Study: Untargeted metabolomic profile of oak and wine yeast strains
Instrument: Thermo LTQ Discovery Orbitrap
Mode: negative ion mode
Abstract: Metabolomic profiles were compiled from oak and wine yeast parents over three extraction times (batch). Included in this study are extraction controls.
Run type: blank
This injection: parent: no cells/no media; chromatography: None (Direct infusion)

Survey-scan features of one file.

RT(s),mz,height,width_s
20,163.976,1.1e5,5
20,72.861,5.8e4,6
20,282.253,3.1e4,8
20,326.484,2.9e4,4
20,241.218,2.8e4,5
20,75.963,2.6e4,8
21,164.095,1.2e5,3
21,656.698,9.1e4,3
21,656.750,8.4e4,4
21,72.897,6.2e4,7
21,72.912,5.7e4,10
21,195.858,4.4e4,7
21,72.927,3.9e4,2
21,182.932,3.3e4,5
21,220.937,3.0e4,7
21,326.852,4.4e4,10
22,656.457,2.8e5,5
22,164.065,1.1e5,11
22,164.115,8.9e4,6
22,326.507,5.3e4,5
22,318.888,3.4e4,3
22,164.084,9.8e4,6
22,100.986,4.7e4,9
22,699.359,3.7e4,2
23,655.855,3.7e5,1
23,656.084,3.5e5,6
23,655.888,3.0e5,4
23,655.764,2.8e5,7
23,655.703,1.2e5,3
23,163.969,1.0e5,4
23,164.009,8.6e4,5
23,322.888,4.7e4,13
23,72.873,3.7e4,8
23,356.816,3.5e4,5
23,94.981,2.2e6,10
23,656.610,1.0e5,3
23,206.912,3.2e4,6
23,258.895,2.5e4,2
24,655.972,2.0e5,3
24,72.953,2.4e4,4
